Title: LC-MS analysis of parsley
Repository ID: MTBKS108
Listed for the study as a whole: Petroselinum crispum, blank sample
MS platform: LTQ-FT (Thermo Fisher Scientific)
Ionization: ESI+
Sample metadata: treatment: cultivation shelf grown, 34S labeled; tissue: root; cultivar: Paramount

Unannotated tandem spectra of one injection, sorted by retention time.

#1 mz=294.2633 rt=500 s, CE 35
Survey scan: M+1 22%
strong (>30%): 249.1296
medium (5-30%): 252.9676
weak (<5%): 277.1738

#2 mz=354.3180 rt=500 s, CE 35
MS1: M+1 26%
strong (>30%): 331.1438 313.3103
medium (5-30%): 295.1379
weak (<5%): 336.0366 327.1182 308.1293

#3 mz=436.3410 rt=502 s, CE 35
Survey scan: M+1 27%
strong (>30%): 392.1313 391.4640
medium (5-30%): 428.3043 418.9735 406.7311
weak (<5%): 416.8979 378.9947 314.9200

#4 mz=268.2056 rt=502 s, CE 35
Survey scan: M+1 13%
strong (>30%): 197.1543 196.0409 183.1990 182.1148
medium (5-30%): 250.0312 240.1700 226.8825 224.1694 214.1584 212.1119 211.1944 210.1833 198.0567 184.0811 170.0924 168.0161 157.1826 143.9443 130.0146
weak (<5%): 225.1540 186.0950 131.9699

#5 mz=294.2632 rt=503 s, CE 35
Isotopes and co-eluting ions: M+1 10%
strong (>30%): 249.1351
medium (5-30%): 276.0123
weak (<5%): 271.8170 252.9430

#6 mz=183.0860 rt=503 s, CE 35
strong (>30%): 141.8534
medium (5-30%): 165.0372 146.9958
weak (<5%): 128.9789

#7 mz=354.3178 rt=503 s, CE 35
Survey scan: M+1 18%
strong (>30%): 331.1693 313.1879
weak (<5%): 309.3320 292.3049

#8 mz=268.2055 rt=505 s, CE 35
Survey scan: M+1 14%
strong (>30%): 197.1343 196.1990 182.1536
medium (5-30%): 266.2987 252.9673 252.1875 250.0611 240.1606 238.2436 226.9548 225.1672 214.1305 212.1194 211.2341 210.1806 198.1183 184.0750 183.1093 170.0625 168.0099 167.0825 130.0321

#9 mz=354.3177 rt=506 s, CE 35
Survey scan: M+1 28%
strong (>30%): 331.1140 313.2411
medium (5-30%): 326.3878 295.0271
weak (<5%): 297.1985 199.9354

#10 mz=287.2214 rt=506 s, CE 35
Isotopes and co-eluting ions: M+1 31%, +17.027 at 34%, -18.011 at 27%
strong (>30%): 269.2955 225.0110 203.0672
medium (5-30%): 277.8694 271.1663 268.1934 246.0614 243.1081 241.1713 219.0291 201.0865 199.0182 184.2162 175.1822 169.0348 163.1847 161.0272 149.0667 124.9854 119.1099 104.8612 95.0614

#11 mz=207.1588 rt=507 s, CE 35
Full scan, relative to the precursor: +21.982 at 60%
strong (>30%): 189.0046 151.0421 145.0123 133.0037
medium (5-30%): 88.9593
weak (<5%): 186.0044 179.0099 165.9922 165.0801 163.2093 122.9535

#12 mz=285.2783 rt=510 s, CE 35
strong (>30%): 268.8820 259.0912
medium (5-30%): 276.2249 272.1155 263.0066 245.9207 245.0941 230.9055 225.2753 222.9443 215.1945 202.9221 198.9987 160.9676 127.1145

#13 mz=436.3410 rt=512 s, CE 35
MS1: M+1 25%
strong (>30%): 391.0498
medium (5-30%): 390.4001

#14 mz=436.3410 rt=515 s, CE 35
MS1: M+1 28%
strong (>30%): 391.1470
weak (<5%): 278.9585

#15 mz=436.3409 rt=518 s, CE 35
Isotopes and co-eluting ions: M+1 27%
strong (>30%): 391.0915
weak (<5%): 387.8680

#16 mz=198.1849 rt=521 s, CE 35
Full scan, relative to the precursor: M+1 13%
strong (>30%): 180.0951 121.0355 114.0203 111.0263 107.0261 99.9964 97.0318 94.9472 92.9517 80.9559 68.9329
medium (5-30%): 163.1870 156.1476 135.1026 128.0598 124.9750 123.9767 108.9518 85.8888 71.9287 70.9768 67.0234

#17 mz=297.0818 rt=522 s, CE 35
strong (>30%): 281.0856
medium (5-30%): 279.1186 255.8855
weak (<5%): 251.0386

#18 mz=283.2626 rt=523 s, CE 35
strong (>30%): 266.9405 265.0819
medium (5-30%): 274.0941 268.1202 241.8834 237.0414 179.0983 171.1318 169.0826 149.1701 135.0436 121.0361
weak (<5%): 261.9756 226.9973 213.1001 204.0936 185.0972 142.9958 129.1620 115.0730 94.9477 84.9655

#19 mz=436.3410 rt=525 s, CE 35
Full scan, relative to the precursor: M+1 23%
strong (>30%): 392.1355
medium (5-30%): 391.2514
weak (<5%): 428.2364 292.7149 283.2305 261.1412

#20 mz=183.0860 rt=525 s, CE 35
strong (>30%): 141.8335
medium (5-30%): 164.9673 146.9764

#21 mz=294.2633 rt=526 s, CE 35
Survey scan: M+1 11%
strong (>30%): 249.1847
weak (<5%): 276.0065 253.9137 252.9680

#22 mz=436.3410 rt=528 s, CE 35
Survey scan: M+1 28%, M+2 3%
strong (>30%): 391.9930
weak (<5%): 413.8355

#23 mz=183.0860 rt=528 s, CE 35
strong (>30%): 164.9300 146.9849
medium (5-30%): 128.9205 104.8959
weak (<5%): 155.0579 122.9922 110.8622 98.9203 68.9465

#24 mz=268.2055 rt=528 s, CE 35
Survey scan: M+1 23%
strong (>30%): 197.0638 196.0133 182.0682
medium (5-30%): 266.3080 249.9108 240.2766 226.9476 224.1590 214.2438 212.1559 211.2453 210.1546 198.2273 184.0918 183.2229 170.0437 169.0112 168.0639 167.0850 144.0588 130.0364
weak (<5%): 222.0022

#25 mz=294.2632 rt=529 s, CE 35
strong (>30%): 249.0534
weak (<5%): 275.8682 252.8922

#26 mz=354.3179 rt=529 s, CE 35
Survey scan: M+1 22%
strong (>30%): 331.0792 313.2165
weak (<5%): 336.0206 309.1700 295.1339

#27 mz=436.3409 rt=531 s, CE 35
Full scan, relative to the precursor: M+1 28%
strong (>30%): 392.0118
medium (5-30%): 396.0589 391.2210
weak (<5%): 315.3151 149.0207

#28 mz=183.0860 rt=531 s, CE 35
strong (>30%): 141.8734
medium (5-30%): 164.9281 146.9883
weak (<5%): 128.9716

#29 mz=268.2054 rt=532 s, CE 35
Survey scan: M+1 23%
strong (>30%): 197.2114 196.2123 182.0176
medium (5-30%): 266.1993 252.1868 251.1606 240.2181 238.2715 227.0816 214.2296 212.0928 211.1933 210.2488 198.1956 184.0935 183.0302 169.9858 168.9926 167.9511 144.0462 130.0010
weak (<5%): 130.9918

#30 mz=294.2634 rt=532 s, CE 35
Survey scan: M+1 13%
strong (>30%): 249.0084
medium (5-30%): 276.0865
weak (<5%): 254.0862 253.1024 173.0881
